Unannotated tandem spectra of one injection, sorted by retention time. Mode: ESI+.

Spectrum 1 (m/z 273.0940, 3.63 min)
84.046 39
107.054 25
128.034 44
130.066 29
130.084 35
131.062 73
136.006 27
140.087 41
142.986 24
150.027 34
153.071 81
157.089 24
159.093 29
166.021 24
166.121 35
171.033 70
175.016 24
177.075 33
182.074 24
183.086 75
192.079 24
198.064 50
198.135 34
199.074 25
200.072 29
201.069 27
201.087 24
201.145 24
202.066 34
210.126 84
215.090 34
228.097 100
228.122 62
229.053 30
245.116 36
257.133 27

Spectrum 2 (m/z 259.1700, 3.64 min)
58.068 6
68.051 12
72.080 8
73.031 7
82.072 9
98.060 8
98.065 16
99.084 8
107.093 11
108.003 6
111.044 6
116.069 19
116.081 14
116.099 6
118.074 8
126.093 18
132.080 7
136.927 7
136.937 10
156.138 100
157.140 6
170.032 13
176.142 23
177.066 17
178.090 23
178.098 17
183.051 7
185.064 12
188.107 7
200.075 9
228.039 10
229.159 8
242.048 11
242.175 8
242.217 7
243.028 10

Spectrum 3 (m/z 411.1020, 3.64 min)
81.067 8
115.847 7
133.110 17
168.042 14
173.099 11
182.997 7
183.150 8
184.070 25
191.088 7
197.142 8
209.089 7
212.083 11
214.092 11
223.083 7
239.100 10
244.093 9
267.165 17
267.182 10
279.184 13
285.096 100
286.114 8
291.075 14
307.106 9
320.061 11
321.170 12
357.179 25
358.129 14
365.140 7
366.099 9
369.111 12
375.104 16
375.182 12
393.114 11
393.246 8
396.067 7
400.135 7

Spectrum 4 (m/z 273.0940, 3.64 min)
82.030 22
97.100 53
103.057 36
106.054 23
108.040 28
109.026 23
109.067 35
120.081 32
126.055 39
133.079 22
146.075 23
147.059 37
147.933 24
158.980 38
159.993 32
171.045 29
172.037 28
172.113 42
174.087 35
175.040 23
187.088 29
191.093 23
192.068 30
198.077 45
205.096 35
210.132 32
211.062 29
214.222 100
215.101 39
215.126 23
215.146 24
220.263 31
243.124 36
245.164 29
256.068 51
258.066 24

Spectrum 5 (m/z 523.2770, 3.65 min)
120.086 100
135.086 44
172.052 59
184.075 62
184.086 37
193.051 33
210.112 42
215.153 56
246.139 59
248.174 33
258.050 38
258.142 37
258.166 49
273.117 51
281.155 46
299.097 54
301.136 44
326.106 44
329.086 47
340.247 38
351.209 38
365.207 40
374.177 58
379.186 68
387.076 77
391.158 40
394.213 58
401.077 44
422.997 33
427.224 63
439.104 33
470.099 37
477.289 37
479.311 33
500.107 55
505.283 40

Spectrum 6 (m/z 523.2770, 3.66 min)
104.108 52
104.115 49
184.076 39
195.152 31
200.047 34
206.070 31
218.120 35
224.091 52
250.159 45
252.041 43
255.107 31
258.178 31
264.126 58
299.103 35
333.765 34
347.139 65
351.163 57
361.052 32
368.127 32
375.940 53
379.022 44
390.860 67
392.137 39
412.690 34
418.099 32
439.258 67
445.052 36
446.137 45
464.257 31
466.866 32
470.228 41
482.120 39
484.218 35
487.111 34
505.211 34
506.229 100

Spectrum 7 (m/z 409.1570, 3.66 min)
85.030 10
122.066 12
138.068 14
151.047 10
154.145 11
182.043 11
184.076 11
184.084 11
190.133 11
197.053 30
202.991 11
211.089 10
215.077 10
216.065 100
228.144 11
238.095 10
247.105 10
261.120 10
281.085 18
283.059 21
285.093 17
285.107 19
294.188 12
295.061 34
295.154 17
311.127 10
327.165 22
344.020 11
352.235 11
365.206 16
368.137 14
368.154 24
369.156 16
386.241 13
391.084 24
392.236 24

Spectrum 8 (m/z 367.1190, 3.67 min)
84.048 59
102.053 54
102.061 32
113.068 35
114.055 34
115.029 27
120.067 48
122.060 41
140.070 31
168.070 56
185.090 60
185.101 100
194.042 36
202.081 54
213.083 42
214.065 34
215.154 37
218.119 30
232.108 30
234.126 60
239.122 27
239.174 60
244.150 30
248.103 33
255.094 60
258.080 27
283.123 28
284.225 30
285.094 45
288.070 61
321.115 36
323.145 27
339.086 28
349.055 88
350.157 31
350.264 39

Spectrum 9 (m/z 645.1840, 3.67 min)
129.109 3
260.094 4
261.767 3
375.122 3
424.175 3
436.010 3
463.204 6
508.727 6
519.172 100
520.167 17
520.192 8
528.108 14
529.145 4
591.153 3
615.966 3

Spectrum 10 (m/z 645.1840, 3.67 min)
104.113 6
130.038 4
152.115 4
294.118 8
305.988 5
328.150 7
415.116 4
428.153 4
462.025 5
474.152 4
485.291 5
519.169 100
520.165 5
520.201 5
521.270 4
544.114 7
564.126 4
568.782 4
584.365 4
611.760 4

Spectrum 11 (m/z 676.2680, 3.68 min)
108.077 8
108.085 13
127.039 10
129.066 8
151.048 10
190.124 64
191.119 8
191.139 20
298.109 8
345.163 9
414.091 21
426.102 9
496.125 9
496.222 35
514.238 44
515.236 11
524.040 19
524.081 28
532.231 76
532.254 100
533.239 25
550.252 33
551.252 32
551.272 9
588.277 8
604.663 9
606.271 10
612.171 10
622.252 88
623.246 14
623.265 19
640.262 14
658.260 23
658.284 46
659.257 14
659.288 8

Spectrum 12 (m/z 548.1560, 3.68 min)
70.068 4
155.134 4
182.125 4
204.061 5
216.127 4
236.218 4
242.159 4
249.089 5
253.088 6
271.117 7
273.129 4
295.061 74
296.052 6
296.064 12
297.082 4
298.685 6
303.100 7
325.077 41
326.066 6
349.073 30
361.079 7
361.189 4
379.082 44
380.098 15
386.146 6
391.085 63
392.095 4
409.088 62
409.104 24
410.090 5
427.103 100
428.111 11
436.054 6
445.132 6
505.116 4
530.180 4

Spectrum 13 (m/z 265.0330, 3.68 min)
91.053 6
91.059 19
92.057 9
99.105 6
100.116 13
105.075 6
108.082 5
111.063 5
131.091 7
132.043 5
137.070 6
141.078 6
148.121 5
149.024 13
152.066 6
153.071 31
154.075 11
165.070 30
166.025 5
166.057 5
171.080 17
173.051 5
173.116 7
173.134 9
173.148 11
178.038 6
182.080 7
189.022 5
199.031 100
203.173 5
206.145 11
211.040 9
229.047 5
247.088 9
248.065 12
248.130 5

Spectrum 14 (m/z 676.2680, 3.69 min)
81.071 9
108.082 16
190.118 16
190.127 32
259.095 11
277.160 8
316.154 13
320.979 10
326.206 11
389.111 9
414.269 8
447.079 10
459.020 8
481.105 8
492.163 15
496.214 38
497.216 19
506.214 8
514.231 49
524.085 25
525.082 8
532.232 100
532.258 65
533.238 31
533.256 14
544.261 8
550.235 35
550.263 90
551.236 9
585.101 8
586.169 8
622.242 43
622.266 54
623.246 27
640.248 18
658.278 35

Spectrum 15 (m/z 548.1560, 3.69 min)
97.064 6
133.096 6
144.066 6
191.119 6
214.022 6
235.977 7
257.094 7
295.036 10
295.061 63
296.061 12
296.076 22
325.068 25
325.078 7
326.090 10
349.069 35
354.999 8
361.187 6
377.050 9
379.075 34
391.086 11
396.719 7
409.084 24
409.096 34
409.117 10
410.097 22
427.100 100
427.153 6
428.115 10
429.145 6
445.105 8
482.687 9
487.185 8
503.332 7
505.069 9
526.777 10
530.239 6

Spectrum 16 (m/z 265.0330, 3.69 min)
59.068 7
90.045 5
91.052 17
92.060 8
100.111 7
118.065 7
121.031 14
137.038 17
148.066 5
148.085 5
149.024 18
149.035 5
152.107 5
153.057 9
153.071 30
153.078 7
155.058 17
165.066 13
165.075 26
165.084 16
165.143 7
166.048 5
166.075 17
171.077 7
173.138 12
174.940 5
194.058 6
199.027 59
199.037 100
200.031 18
201.055 6
205.134 5
206.124 5
207.076 5
211.034 13
246.162 7

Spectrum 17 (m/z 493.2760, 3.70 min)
173.024 2
275.104 3
296.761 2
299.060 4
318.666 3
331.083 100
332.084 16
346.184 3
363.083 2
365.251 3
367.190 3
379.265 6
379.282 2
408.161 2

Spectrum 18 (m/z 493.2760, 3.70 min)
148.082 2
331.082 100
332.083 12
379.263 3
426.142 3

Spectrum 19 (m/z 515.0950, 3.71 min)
134.044 3
145.061 4
167.006 3
190.050 6
204.137 3
207.066 9
225.009 3
238.077 4
249.130 4
252.067 5
256.178 4
261.147 4
270.186 3
321.084 5
325.160 4
342.121 5
352.043 5
352.059 28
353.034 5
353.065 100
354.063 9
354.075 5
391.212 5
399.114 4
400.161 11
402.162 7
417.796 5
418.168 6
428.052 4
465.653 3
469.154 4
493.234 3
497.221 3
499.225 3
501.109 5
509.212 4

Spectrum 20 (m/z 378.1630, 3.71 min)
127.080 47
131.082 39
143.075 45
151.073 100
151.917 45
156.068 37
170.040 44
172.097 42
177.128 40
180.153 79
209.088 39
212.057 39
214.993 40
220.043 87
223.141 40
232.132 64
232.167 37
235.145 60
237.119 58
239.071 61
245.125 76
249.088 58
249.118 40
253.076 60
266.099 61
267.098 55
269.112 50
283.167 40
288.155 60
296.052 64
296.165 44
297.098 48
310.125 42
324.194 39
342.181 40
362.095 44

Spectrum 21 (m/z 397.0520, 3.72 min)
82.073 11
113.085 9
125.064 11
152.062 9
152.991 15
153.064 8
156.064 18
162.059 8
166.061 10
182.999 12
191.087 12
199.183 10
200.097 11
202.092 16
215.035 8
217.015 12
225.046 13
227.065 8
227.080 11
234.125 8
246.022 9
266.132 14
267.027 10
270.978 8
287.055 61
316.183 8
319.158 8
325.003 100
325.020 29
343.026 11
351.186 8
352.242 16
379.144 16
379.228 15
380.142 8
385.030 15

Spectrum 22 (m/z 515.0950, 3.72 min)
74.060 5
98.060 5
118.082 6
126.051 4
171.118 7
182.125 9
201.111 6
244.157 5
251.108 8
252.762 5
253.145 5
275.146 5
294.192 6
313.079 5
320.076 6
335.132 5
339.162 7
352.052 16
353.065 100
354.056 11
354.074 9
370.171 8
382.097 6
403.021 5
407.089 6
412.063 6
427.080 6
433.118 11
435.152 7
446.983 9
453.329 7
455.069 5
471.246 9
479.125 6
479.198 5
497.286 5

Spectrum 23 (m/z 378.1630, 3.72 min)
79.054 51
91.057 67
107.048 45
124.038 47
145.038 49
152.082 53
160.080 47
171.984 53
186.078 73
188.987 53
206.009 61
206.058 61
218.940 45
219.081 49
224.077 47
224.090 53
230.140 53
234.111 82
235.014 57
237.109 94
244.153 49
246.119 53
248.080 59
252.132 57
258.037 49
261.084 90
262.090 61
292.196 55
297.111 100
323.175 53
333.087 80
339.927 55
342.134 61
349.745 67
356.273 51
361.111 49

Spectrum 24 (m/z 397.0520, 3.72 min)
69.035 8
84.053 12
84.071 5
97.029 6
101.076 8
139.083 6
156.059 5
156.077 9
157.101 8
180.084 7
185.110 6
193.029 6
201.006 8
203.089 7
206.130 6
207.069 11
211.006 7
227.105 11
233.104 5
244.037 28
246.087 8
247.052 7
252.139 7
274.120 7
287.059 39
298.132 8
298.169 12
325.001 100
326.011 22
327.015 7
339.102 8
343.025 7
351.213 8
357.022 10
379.183 5
386.131 6

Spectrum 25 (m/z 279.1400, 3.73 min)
86.097 5
86.103 2
103.052 3
103.058 6
120.081 50
121.088 4
171.043 2
173.051 2
201.047 100
202.053 6

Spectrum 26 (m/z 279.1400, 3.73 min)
103.051 2
103.058 4
120.080 25
120.086 15
121.085 2
129.077 2
173.055 3
179.062 3
201.047 100
202.049 11
202.062 3

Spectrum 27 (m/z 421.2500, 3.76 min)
72.079 33
86.097 38
130.088 38
133.066 34
151.127 100
155.090 59
181.065 33
189.050 34
189.119 59
225.088 41
225.159 59
235.074 33
249.058 50
260.030 34
261.035 45
269.091 75
278.199 70
287.022 42
287.062 55
309.120 64
310.001 43
323.183 36
329.072 36
331.174 47
333.100 49
340.081 37
340.998 41
347.175 71
349.102 51
359.201 53
365.236 37
367.170 43
381.154 38
386.023 50
390.190 75
403.111 75

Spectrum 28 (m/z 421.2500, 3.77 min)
93.034 33
112.079 31
120.081 30
139.040 33
142.106 33
161.136 24
201.065 20
237.048 17
258.091 21
262.072 21
280.171 28
284.999 29
287.031 32
287.151 47
293.155 42
309.072 28
315.150 17
319.150 100
321.189 17
329.068 25
331.177 22
334.159 26
335.142 18
338.968 17
339.993 21
341.162 54
345.157 25
351.213 27
357.203 28
377.255 19
386.043 20
386.104 56
404.128 17
404.198 41
405.126 25
421.250 63

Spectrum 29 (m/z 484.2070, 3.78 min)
60.080 3
104.107 41
105.116 4
120.084 4
135.087 2
184.074 100
185.071 2
340.258 2
371.237 2
384.073 2
405.222 3
466.195 3
466.223 7

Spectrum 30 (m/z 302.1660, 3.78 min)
86.099 5
114.058 5
121.028 5
124.119 7
132.106 6
138.131 9
149.051 6
149.059 5
149.128 4
151.090 7
151.107 7
158.069 6
161.949 6
173.067 9
173.137 4
175.154 7
179.095 6
192.172 7
196.083 5
197.036 5
197.063 6
202.059 4
213.053 7
214.135 7
216.200 7
220.165 12
220.175 7
234.053 4
238.181 100
239.182 15
244.115 5
256.179 8
256.199 16
257.201 5
267.072 8
273.165 4

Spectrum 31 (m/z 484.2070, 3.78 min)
86.102 7
104.108 52
125.003 2
184.074 100
228.165 3
286.188 3
303.048 2
340.260 2
441.185 3
450.135 2
466.221 6
466.238 4
467.194 2
467.229 3
467.285 3

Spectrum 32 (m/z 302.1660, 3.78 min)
95.039 10
108.088 15
109.068 10
109.978 7
115.061 14
120.061 15
127.041 10
137.029 9
137.096 8
147.016 8
157.077 10
169.074 9
182.117 10
185.112 9
190.095 10
190.998 13
191.125 16
191.162 10
193.058 12
198.156 9
200.164 8
202.008 11
203.112 13
221.131 35
227.092 9
230.180 18
238.100 10
238.178 100
239.189 21
243.066 8
256.188 23
256.205 17
257.190 15
257.208 12
274.010 10
285.034 16

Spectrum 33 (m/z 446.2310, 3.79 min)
87.044 63
87.053 23
89.061 79
103.035 46
103.040 85
103.049 55
121.088 18
133.077 22
133.087 100
133.094 27
136.065 18
147.066 41
153.026 23
157.053 16
179.031 20
217.083 17
272.055 16
273.107 31
277.067 19
281.118 15
284.067 17
285.085 37
289.132 24
294.183 15
295.054 20
297.068 22
322.949 19
330.188 30
343.117 21
362.044 25
366.163 22
392.094 16
405.047 16
419.182 17
428.196 15
428.219 15

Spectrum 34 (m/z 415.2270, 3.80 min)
87.045 27
89.060 100
89.068 14
133.084 69
133.096 26
159.100 11
173.130 24
177.116 11
201.065 12
220.101 13
227.092 9
246.091 28
282.138 17
283.057 45
283.100 14
284.070 10
295.064 9
300.203 10
301.052 13
310.084 16
323.100 18
325.067 10
327.196 12
329.102 10
337.070 17
338.079 12
344.072 9
351.085 32
355.094 14
367.079 13
371.193 15
379.110 9
380.083 12
383.099 18
397.097 11
398.177 11

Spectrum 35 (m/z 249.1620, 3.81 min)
69.044 40
79.054 4
83.087 5
105.034 9
105.068 5
105.074 18
115.058 4
115.983 6
117.073 4
121.023 4
122.059 9
122.067 7
122.095 8
122.986 4
133.028 100
136.084 8
137.076 3
145.103 3
151.122 25
152.074 3
152.132 3
157.071 9
158.105 3
159.093 13
167.078 3
167.086 11
167.120 56
168.118 5
168.128 8
192.983 4
204.057 3
209.080 3
211.920 4
223.098 3
226.103 4
232.172 4

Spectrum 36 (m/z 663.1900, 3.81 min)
259.056 3
295.065 22
296.063 3
325.068 6
325.082 4
326.075 4
329.055 2
349.072 8
349.083 4
357.194 3
379.088 7
391.089 9
392.088 2
409.089 27
409.104 17
410.085 3
410.099 7
416.081 2
427.102 100
428.109 15
445.115 62
445.143 3
446.112 10
561.613 3
611.271 2

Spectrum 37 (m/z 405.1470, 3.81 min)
95.046 10
99.012 8
120.085 13
137.076 14
149.022 13
151.046 15
157.104 9
189.010 8
220.127 8
229.046 10
259.158 9
261.132 13
264.057 18
273.105 14
282.085 9
284.048 10
293.161 25
297.087 8
307.086 8
307.141 15
307.175 22
314.134 14
321.079 16
329.112 8
333.132 10
343.135 9
343.171 100
347.173 11
351.055 9
359.123 15
359.218 11
361.132 10
369.082 11
388.152 10
389.227 12
390.161 8

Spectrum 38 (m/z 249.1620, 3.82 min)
69.047 69
81.073 4
81.081 3
86.105 3
91.062 4
94.066 3
96.073 3
105.034 7
119.075 3
119.088 3
122.061 16
123.059 8
133.028 76
141.028 3
141.071 6
147.088 6
148.081 3
148.098 3
149.029 3
149.070 5
149.082 4
150.054 11
150.111 6
151.122 37
151.136 10
162.056 3
162.992 3
167.119 100
167.128 23
168.105 3
175.047 4
176.087 3
194.082 5
203.109 6
235.125 3
249.163 7

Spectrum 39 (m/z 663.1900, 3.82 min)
129.100 3
161.140 3
219.105 3
273.121 3
295.060 14
295.071 4
325.063 11
349.066 13
349.083 14
351.016 3
355.070 3
379.083 7
379.096 5
380.081 6
391.079 20
392.190 4
409.093 49
427.105 100
428.111 20
445.110 45
445.127 12
446.119 13
480.009 4
497.180 3
517.224 3
547.292 4
580.632 4
583.710 5
584.215 3
586.494 5
592.286 7
611.157 4
613.849 3
623.303 3
646.238 4
646.368 3

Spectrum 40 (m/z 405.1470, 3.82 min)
98.069 18
99.053 25
100.112 21
105.074 23
123.092 19
124.038 15
135.080 21
142.097 21
150.057 15
162.052 14
166.997 24
188.066 15
202.072 20
213.045 21
217.115 14
222.111 14
236.155 26
251.099 13
253.176 16
273.126 25
275.109 38
286.091 14
298.078 13
306.152 24
308.086 20
318.138 15
320.856 13
322.073 23
324.148 86
343.176 100
356.086 20
362.204 28
365.186 14
387.021 13
388.225 25
405.141 15

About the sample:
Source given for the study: cover crops
Preparation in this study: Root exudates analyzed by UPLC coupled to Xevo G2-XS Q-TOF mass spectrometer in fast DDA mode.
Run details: material: root exudate
Title: CoverCrop RootExudates LCMS/MS DDA
Tags: cover crops
